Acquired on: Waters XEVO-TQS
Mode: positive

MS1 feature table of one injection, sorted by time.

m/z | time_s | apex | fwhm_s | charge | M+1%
514.639 | 668 | 9.8e5 | 22 | - | -
385.726 | 668 | 9.1e5 | 22 | - | -
231.274 | 668 | 8.8e5 | 25 | - | -
423.043 | 668 | 8.4e5 | 16 | - | -
422.467 | 668 | 6.9e5 | 28 | - | -
437.253 | 668 | 5.4e5 | 22 | - | -
436.677 | 668 | 4.4e5 | 41 | - | -
358.778 | 668 | 4.3e5 | 32 | - | -
230.634 | 671 | 1.7e6 | 19 | - | -
466.504 | 671 | 1.2e6 | 28 | - | -
432.836 | 671 | 9.2e5 | 28 | - | -
139.870 | 671 | 8.3e5 | 19 | - | -
140.126 | 671 | 5.9e5 | 32 | - | -
514.383 | 671 | 5.5e5 | 146 | - | -
429.700 | 671 | 4.2e5 | 38 | - | -
268.527 | 674 | 1.2e6 | 44 | - | -
465.928 | 674 | 1.0e6 | 22 | - | -
492.940 | 674 | 9.4e5 | 70 | - | -
190.885 | 674 | 7.8e5 | 25 | - | -
358.714 | 674 | 6.4e5 | 35 | - | -
279.216 | 674 | 5.9e5 | 85 | - | -
139.486 | 674 | 5.7e5 | 13 | - | -
422.851 | 674 | 4.2e5 | 22 | - | -
190.693 | 674 | 3.9e5 | 28 | - | -
118.363 | 677 | 2.6e6 | 35 | - | -
279.024 | 677 | 1.1e6 | 32 | - | -
493.196 | 677 | 9.1e5 | 51 | - | -
492.748 | 677 | 8.8e5 | 60 | - | -
466.056 | 677 | 8.5e5 | 85 | - | -
118.939 | 677 | 5.4e5 | 35 | - | -
359.034 | 677 | 4.4e5 | 16 | - | -
449.030 | 677 | 4.0e5 | 32 | - | -
395.135 | 680 | 1.4e6 | 16 | - | -
230.570 | 680 | 1.1e6 | 19 | - | -
493.324 | 680 | 1.0e6 | 19 | - | -
505.805 | 680 | 5.0e5 | 28 | - | -
148.895 | 683 | 1.3e6 | 16 | - | -
358.971 | 683 | 1.3e6 | 28 | - | -
231.210 | 683 | 1.1e6 | 19 | - | -
394.687 | 683 | 1.1e6 | 32 | - | -
359.163 | 683 | 7.3e5 | 51 | - | -
423.235 | 683 | 6.7e5 | 19 | - | -
422.723 | 683 | 5.2e5 | 28 | - | -
448.902 | 683 | 4.0e5 | 22 | - | -
422.019 | 687 | 1.6e6 | 41 | - | -
230.762 | 687 | 1.5e6 | 38 | - | -
484.811 | 687 | 4.2e5 | 47 | - | -
120.284 | 687 | 3.4e5 | 19 | - | -
231.018 | 690 | 1.5e6 | 19 | - | -
149.215 | 690 | 1.2e6 | 19 | - | -
515.023 | 690 | 1.0e6 | 22 | - | -
191.013 | 690 | 8.8e5 | 16 | - | -
180.067 | 690 | 6.8e5 | 28 | - | -
492.876 | 690 | 6.5e5 | 79 | - | -
358.586 | 690 | 6.3e5 | 41 | - | -
408.065 | 690 | 4.8e5 | 32 | - | -
448.774 | 690 | 4.0e5 | 25 | - | -
394.559 | 693 | 1.3e6 | 22 | - | -
268.655 | 693 | 9.4e5 | 66 | - | -
395.071 | 696 | 1.5e6 | 25 | - | -
514.639 | 696 | 7.2e5 | 32 | - | -
119.195 | 696 | 4.2e5 | 19 | - | -
148.639 | 699 | 7.5e5 | 54 | - | -
395.967 | 699 | 7.4e5 | 41 | - | -
514.319 | 699 | 5.9e5 | 32 | - | -
191.717 | 699 | 5.1e5 | 25 | - | -
396.031 | 699 | 3.6e5 | 47 | - | -
432.452 | 699 | 3.1e5 | 19 | - | -
514.831 | 702 | 1.2e6 | 28 | - | -
596.697 | 702 | 6.5e5 | 13 | - | -
351.033 | 702 | 5.8e5 | 22 | - | -
200.038 | 702 | 5.2e5 | 38 | - | -
231.338 | 702 | 5.1e5 | 44 | - | -
515.151 | 702 | 4.9e5 | 38 | - | -
407.873 | 702 | 4.3e5 | 22 | - | -
148.831 | 706 | 1.1e6 | 32 | - | -
167.202 | 706 | 7.3e5 | 28 | - | -
269.167 | 706 | 7.2e5 | 41 | - | -
395.519 | 706 | 6.4e5 | 25 | - | -
139.742 | 706 | 6.4e5 | 92 | - | -
279.280 | 709 | 1.4e6 | 28 | - | -
432.708 | 709 | 1.2e6 | 25 | - | -
531.025 | 709 | 6.0e5 | 35 | - | -
433.156 | 709 | 3.8e5 | 28 | - | -
120.028 | 712 | 1.0e6 | 25 | - | -
422.915 | 712 | 7.6e5 | 57 | - | -
422.659 | 712 | 5.5e5 | 32 | - | -
118.939 | 712 | 4.5e5 | 13 | - | -
167.330 | 712 | 3.1e5 | 28 | - | -
166.562 | 715 | 9.3e5 | 25 | - | -
191.205 | 715 | 8.1e5 | 32 | - | -
161.761 | 715 | 5.9e5 | 35 | - | -
191.077 | 718 | 6.8e5 | 35 | - | -
514.447 | 718 | 6.0e5 | 57 | - | -
430.148 | 718 | 5.7e5 | 47 | - | -
423.043 | 718 | 3.9e5 | 25 | - | -
178.723 | 718 | 3.8e5 | 22 | - | -
149.087 | 721 | 1.3e6 | 25 | - | -
231.018 | 721 | 1.2e6 | 41 | - | -
120.220 | 721 | 7.0e5 | 16 | - | -
278.704 | 721 | 6.3e5 | 79 | - | -
596.825 | 721 | 4.9e5 | 19 | - | -
498.829 | 721 | 3.0e5 | 25 | - | -
279.152 | 725 | 1.2e6 | 38 | - | -
465.608 | 725 | 9.0e5 | 41 | - | -
148.511 | 725 | 7.7e5 | 38 | - | -
429.892 | 725 | 7.4e5 | 32 | - | -
278.768 | 725 | 7.2e5 | 35 | - | -
139.614 | 725 | 7.0e5 | 32 | - | -
493.324 | 725 | 3.9e5 | 60 | - | -
179.171 | 725 | 3.6e5 | 28 | - | -
231.082 | 728 | 1.3e6 | 54 | - | -
422.147 | 728 | 1.2e6 | 19 | - | -
466.248 | 728 | 9.6e5 | 35 | - | -
492.812 | 728 | 9.3e5 | 47 | - | -
466.120 | 728 | 8.4e5 | 63 | - | -
395.583 | 728 | 8.2e5 | 19 | - | -
358.842 | 728 | 7.8e5 | 85 | - | -
278.640 | 728 | 6.7e5 | 47 | - | -
190.629 | 728 | 5.5e5 | 54 | - | -
395.903 | 731 | 6.6e5 | 28 | - | -
466.312 | 731 | 5.6e5 | 98 | - | -
502.797 | 731 | 2.2e5 | 19 | - | -
432.452 | 734 | 1.2e6 | 16 | - | -
396.351 | 734 | 8.1e5 | 22 | - | -
190.757 | 734 | 7.1e5 | 44 | - | -
500.941 | 734 | 5.9e5 | 47 | - | -
199.654 | 734 | 4.0e5 | 25 | - | -
278.512 | 734 | 3.4e5 | 22 | - | -
422.211 | 737 | 1.5e6 | 19 | - | -
395.455 | 737 | 6.5e5 | 35 | - | -
139.742 | 737 | 6.5e5 | 19 | - | -
190.949 | 737 | 6.1e5 | 16 | - | -
596.569 | 737 | 5.0e5 | 98 | - | -
436.613 | 737 | 4.1e5 | 25 | - | -
230.698 | 740 | 1.4e6 | 16 | - | -
149.023 | 740 | 1.2e6 | 19 | - | -
350.841 | 740 | 7.9e5 | 19 | - | -
429.764 | 740 | 7.0e5 | 19 | - | -
118.875 | 740 | 6.0e5 | 92 | - | -
430.020 | 740 | 5.3e5 | 19 | - | -
395.775 | 740 | 4.9e5 | 25 | - | -
493.388 | 740 | 4.0e5 | 35 | - | -
493.068 | 744 | 8.8e5 | 57 | - | -
166.882 | 744 | 7.7e5 | 35 | - | -
140.190 | 744 | 7.7e5 | 19 | - | -
231.914 | 744 | 5.6e5 | 16 | - | -
344.953 | 744 | 4.4e5 | 22 | - | -
466.440 | 744 | 4.1e5 | 57 | - | -
508.558 | 744 | 3.7e5 | 35 | - | -
231.146 | 747 | 1.4e6 | 41 | - | -
268.975 | 747 | 1.0e6 | 54 | - | -
230.506 | 747 | 1.0e6 | 28 | - | -
180.963 | 747 | 7.2e5 | 16 | - | -
191.141 | 747 | 6.7e5 | 66 | - | -
422.851 | 747 | 6.3e5 | 47 | - | -
278.768 | 747 | 6.1e5 | 22 | - | -
149.983 | 747 | 5.6e5 | 25 | - | -
395.839 | 747 | 5.2e5 | 41 | - | -
190.693 | 747 | 5.2e5 | 47 | - | -
199.910 | 747 | 3.6e5 | 19 | - | -
465.992 | 750 | 1.0e6 | 25 | - | -
119.836 | 753 | 1.2e6 | 47 | - | -
394.623 | 753 | 1.1e6 | 28 | - | -
231.274 | 753 | 9.9e5 | 41 | - | -
119.708 | 753 | 8.5e5 | 22 | - | -
465.672 | 753 | 8.2e5 | 41 | - | -
421.507 | 753 | 7.5e5 | 66 | - | -
395.391 | 753 | 6.1e5 | 57 | - | -
423.107 | 753 | 5.8e5 | 35 | - | -
190.821 | 753 | 5.8e5 | 152 | - | -
438.725 | 753 | 4.9e5 | 28 | - | -
314.037 | 753 | 3.2e5 | 25 | - | -
181.027 | 753 | 3.1e5 | 32 | - | -
421.827 | 756 | 1.7e6 | 44 | - | -
432.580 | 756 | 1.4e6 | 19 | - | -
149.215 | 756 | 1.2e6 | 25 | - | -
191.013 | 756 | 6.2e5 | 38 | - | -
466.632 | 756 | 3.6e5 | 32 | - | -
514.703 | 759 | 1.2e6 | 38 | - | -
166.626 | 759 | 8.0e5 | 25 | - | -
465.800 | 759 | 7.6e5 | 44 | - | -
279.088 | 759 | 6.7e5 | 28 | - | -
492.748 | 759 | 6.2e5 | 28 | - | -
429.700 | 759 | 4.9e5 | 32 | - | -
120.988 | 759 | 4.0e5 | 47 | - | -
190.565 | 759 | 3.4e5 | 25 | - | -
268.783 | 762 | 1.2e6 | 41 | - | -
268.911 | 762 | 8.9e5 | 28 | - | -
150.175 | 762 | 8.2e5 | 22 | - | -
465.736 | 762 | 7.9e5 | 111 | - | -
438.853 | 762 | 4.1e5 | 25 | - | -
448.774 | 762 | 4.0e5 | 66 | - | -
263.022 | 762 | 3.8e5 | 25 | - | -
422.723 | 762 | 3.7e5 | 35 | - | -
267.631 | 762 | 2.7e5 | 28 | - | -
493.004 | 766 | 1.7e6 | 19 | - | -
514.319 | 766 | 1.5e6 | 13 | - | -
430.212 | 766 | 7.0e5 | 22 | - | -
358.906 | 766 | 6.1e5 | 22 | - | -
422.915 | 766 | 4.8e5 | 28 | - | -
433.092 | 766 | 4.4e5 | 28 | - | -
432.836 | 769 | 1.0e6 | 13 | - | -
432.900 | 769 | 4.9e5 | 41 | - | -
430.020 | 769 | 4.0e5 | 25 | - | -
448.710 | 769 | 3.8e5 | 22 | - | -
596.697 | 772 | 1.4e6 | 22 | - | -
422.403 | 772 | 1.2e6 | 32 | - | -
167.266 | 772 | 8.9e5 | 41 | - | -
515.087 | 772 | 7.5e5 | 70 | - | -
161.953 | 772 | 5.3e5 | 19 | - | -
199.846 | 772 | 5.2e5 | 28 | - | -
166.498 | 772 | 4.6e5 | 54 | - | -
505.869 | 772 | 3.6e5 | 35 | - | -
423.043 | 775 | 1.3e6 | 25 | - | -
350.905 | 775 | 8.3e5 | 16 | - | -
190.949 | 775 | 7.5e5 | 19 | - | -
279.216 | 775 | 6.6e5 | 95 | - | -
181.155 | 775 | 4.0e5 | 41 | - | -
395.327 | 778 | 1.2e6 | 38 | - | -
359.034 | 778 | 1.1e6 | 32 | - | -
514.895 | 778 | 9.4e5 | 63 | - | -
120.092 | 778 | 7.6e5 | 28 | - | -
501.069 | 778 | 3.9e5 | 28 | - | -
596.633 | 778 | 3.3e5 | 22 | - | -
230.954 | 781 | 1.8e6 | 44 | - | -
278.960 | 781 | 1.1e6 | 28 | - | -
269.167 | 781 | 8.0e5 | 41 | - | -
139.870 | 781 | 7.3e5 | 95 | - | -
119.131 | 781 | 6.1e5 | 60 | - | -
423.299 | 781 | 4.8e5 | 22 | - | -
429.764 | 781 | 3.7e5 | 35 | - | -
119.515 | 785 | 6.0e5 | 47 | - | -
279.024 | 785 | 5.9e5 | 76 | - | -
150.111 | 785 | 4.5e5 | 41 | - | -
435.140 | 785 | 4.2e5 | 32 | - | -
199.654 | 785 | 4.1e5 | 32 | - | -
395.199 | 788 | 1.5e6 | 16 | - | -
269.039 | 788 | 8.8e5 | 25 | - | -
493.196 | 788 | 6.4e5 | 35 | - | -
466.376 | 788 | 6.4e5 | 22 | - | -
358.586 | 788 | 6.2e5 | 32 | - | -
180.899 | 788 | 4.9e5 | 41 | - | -
119.067 | 791 | 7.5e5 | 16 | - | -
422.851 | 791 | 6.9e5 | 19 | - | -
530.833 | 791 | 6.6e5 | 25 | - | -
515.151 | 791 | 5.9e5 | 38 | - | -
408.257 | 791 | 5.3e5 | 25 | - | -
231.210 | 794 | 1.3e6 | 51 | - | -
422.339 | 794 | 1.1e6 | 38 | - | -
190.757 | 794 | 5.1e5 | 16 | - | -
395.519 | 794 | 5.0e5 | 25 | - | -
167.010 | 797 | 1.3e6 | 25 | - | -
492.556 | 797 | 7.5e5 | 41 | - | -
140.190 | 797 | 6.9e5 | 51 | - | -
432.772 | 797 | 6.7e5 | 22 | - | -
505.805 | 797 | 6.5e5 | 22 | - | -
432.516 | 797 | 5.7e5 | 54 | - | -
423.171 | 797 | 4.2e5 | 28 | - | -
432.580 | 797 | 4.0e5 | 32 | - | -
268.527 | 800 | 9.7e5 | 13 | - | -
395.967 | 800 | 9.4e5 | 32 | - | -
146.975 | 800 | 3.6e5 | 25 | - | -
395.071 | 804 | 1.5e6 | 22 | - | -
230.762 | 804 | 1.1e6 | 32 | - | -
166.818 | 804 | 9.1e5 | 38 | - | -
231.402 | 804 | 2.9e5 | 25 | - | -
191.909 | 807 | 6.3e5 | 35 | - | -
408.321 | 807 | 5.7e5 | 28 | - | -
181.027 | 807 | 5.2e5 | 85 | - | -
166.690 | 810 | 8.1e5 | 73 | - | -
422.787 | 810 | 7.0e5 | 28 | - | -
432.388 | 810 | 7.0e5 | 16 | - | -
190.565 | 810 | 5.3e5 | 32 | - | -
408.961 | 810 | 4.6e5 | 41 | - | -
395.455 | 813 | 7.7e5 | 51 | - | -
119.195 | 813 | 7.6e5 | 38 | - | -
120.284 | 813 | 7.3e5 | 28 | - | -
268.399 | 813 | 5.7e5 | 35 | - | -
514.255 | 813 | 4.1e5 | 28 | - | -
279.152 | 816 | 9.5e5 | 19 | - | -
358.906 | 816 | 8.9e5 | 25 | - | -
190.885 | 816 | 8.1e5 | 63 | - | -
268.655 | 816 | 7.6e5 | 25 | - | -
119.643 | 816 | 6.3e5 | 89 | - | -
514.575 | 816 | 5.4e5 | 32 | - | -
190.949 | 816 | 5.4e5 | 22 | - | -
448.966 | 816 | 5.4e5 | 25 | - | -
530.769 | 816 | 2.7e5 | 25 | - | -
230.826 | 819 | 1.6e6 | 25 | - | -
466.184 | 819 | 1.1e6 | 38 | - | -
139.742 | 819 | 1.0e6 | 51 | - | -
422.531 | 819 | 8.5e5 | 19 | - | -
465.992 | 819 | 5.7e5 | 89 | - | -
448.838 | 819 | 4.4e5 | 32 | - | -
421.827 | 823 | 1.5e6 | 32 | - | -
422.275 | 823 | 1.3e6 | 35 | - | -
432.836 | 823 | 6.7e5 | 32 | - | -
493.004 | 823 | 6.3e5 | 76 | - | -
493.260 | 823 | 5.9e5 | 47 | - | -
395.903 | 823 | 3.3e5 | 22 | - | -
167.330 | 826 | 1.1e6 | 22 | - | -
148.703 | 826 | 1.1e6 | 85 | - | -
492.940 | 826 | 8.7e5 | 92 | - | -
369.852 | 826 | 7.6e5 | 28 | - | -
493.324 | 826 | 6.5e5 | 41 | - | -
180.771 | 826 | 6.2e5 | 35 | - | -
432.452 | 826 | 5.8e5 | 38 | - | -
166.498 | 826 | 5.6e5 | 28 | - | -
165.153 | 826 | 5.1e5 | 35 | - | -
166.882 | 829 | 1.4e6 | 32 | - | -
140.062 | 829 | 1.1e6 | 25 | - | -
167.202 | 829 | 1.0e6 | 35 | - | -
279.280 | 829 | 9.5e5 | 19 | - | -
358.714 | 829 | 5.6e5 | 133 | - | -
514.383 | 829 | 4.4e5 | 25 | - | -
395.775 | 829 | 3.5e5 | 32 | - | -
120.220 | 832 | 1.1e6 | 22 | - | -
268.527 | 832 | 7.7e5 | 19 | - | -
500.813 | 832 | 6.1e5 | 16 | - | -
168.098 | 832 | 4.1e5 | 22 | - | -
268.463 | 832 | 4.0e5 | 28 | - | -
429.764 | 832 | 3.6e5 | 13 | - | -
432.708 | 835 | 1.2e6 | 22 | - | -
492.684 | 835 | 6.0e5 | 92 | - | -
139.550 | 835 | 5.2e5 | 32 | - | -
466.376 | 835 | 4.4e5 | 44 | - | -
199.526 | 835 | 4.1e5 | 41 | - | -
181.091 | 835 | 3.9e5 | 38 | - | -
394.815 | 838 | 1.4e6 | 16 | - | -
268.911 | 838 | 1.3e6 | 25 | - | -
421.699 | 838 | 1.1e6 | 57 | - | -
358.842 | 838 | 7.5e5 | 25 | - | -
422.851 | 838 | 6.4e5 | 22 | - | -
350.649 | 838 | 5.6e5 | 19 | - | -
396.223 | 838 | 4.4e5 | 19 | - | -
199.142 | 838 | 4.3e5 | 19 | - | -
434.948 | 838 | 3.0e5 | 25 | - | -
422.723 | 842 | 1.3e6 | 16 | - | -
230.890 | 842 | 1.1e6 | 19 | - | -
492.876 | 842 | 9.4e5 | 54 | - | -
119.003 | 842 | 5.9e5 | 70 | - | -
139.998 | 845 | 8.7e5 | 66 | - | -
429.892 | 845 | 6.9e5 | 25 | - | -
269.167 | 848 | 8.5e5 | 44 | - | -
119.964 | 851 | 8.8e5 | 44 | - | -
596.569 | 851 | 6.8e5 | 41 | - | -
119.067 | 851 | 6.3e5 | 35 | - | -
148.895 | 854 | 1.4e6 | 38 | - | -
139.934 | 854 | 8.2e5 | 32 | - | -
279.216 | 854 | 4.2e5 | 28 | - | -
200.038 | 854 | 3.8e5 | 28 | - | -
268.975 | 857 | 1.6e6 | 16 | - | -
230.506 | 857 | 1.1e6 | 32 | - | -
119.772 | 857 | 1.1e6 | 25 | - | -
514.639 | 857 | 1.0e6 | 63 | - | -
139.678 | 857 | 9.6e5 | 89 | - | -
465.800 | 857 | 9.4e5 | 35 | - | -
394.495 | 857 | 9.3e5 | 28 | - | -
119.579 | 857 | 8.3e5 | 47 | - | -
395.583 | 857 | 8.3e5 | 44 | - | -
515.023 | 861 | 1.3e6 | 13 | - | -
432.516 | 861 | 8.3e5 | 13 | - | -
166.562 | 861 | 8.1e5 | 79 | - | -
433.988 | 861 | 6.8e5 | 25 | - | -
492.812 | 861 | 6.7e5 | 32 | - | -
436.933 | 861 | 4.2e5 | 25 | - | -
199.910 | 861 | 3.5e5 | 35 | - | -
350.905 | 864 | 6.2e5 | 16 | - | -
466.568 | 864 | 6.0e5 | 22 | - | -
395.711 | 864 | 5.8e5 | 25 | - | -
119.131 | 864 | 5.5e5 | 32 | - | -
514.959 | 867 | 1.2e6 | 22 | - | -
191.077 | 867 | 1.2e6 | 28 | - | -
514.767 | 867 | 7.3e5 | 38 | - | -
120.156 | 870 | 9.7e5 | 25 | - | -
139.614 | 870 | 8.1e5 | 51 | - | -
494.092 | 870 | 3.4e5 | 25 | - | -
448.966 | 873 | 5.3e5 | 22 | - | -
157.792 | 873 | 3.7e5 | 19 | - | -
433.028 | 876 | 1.3e6 | 25 | - | -
119.900 | 876 | 1.1e6 | 16 | - | -
120.092 | 876 | 7.5e5 | 47 | - | -
119.836 | 880 | 1.0e6 | 38 | - | -
423.043 | 880 | 8.0e5 | 22 | - | -
514.447 | 883 | 9.3e5 | 13 | - | -
432.452 | 883 | 6.2e5 | 13 | - | -
421.891 | 886 | 2.3e6 | 77 | - | -
394.687 | 886 | 1.8e6 | 28 | - | -
514.511 | 886 | 7.8e5 | 19 | - | -
530.897 | 892 | 2.3e6 | 22 | - | -
395.135 | 892 | 1.5e6 | 38 | - | -
466.184 | 892 | 1.1e6 | 28 | - | -
359.163 | 895 | 4.5e6 | 9 | - | -
269.231 | 895 | 3.6e6 | 13 | - | -
268.847 | 895 | 3.2e6 | 16 | - | -
269.295 | 895 | 2.9e6 | 13 | - | -
269.039 | 895 | 2.9e6 | 13 | - | -
269.167 | 895 | 2.8e6 | 22 | - | -
268.911 | 895 | 2.7e6 | 52 | - | -
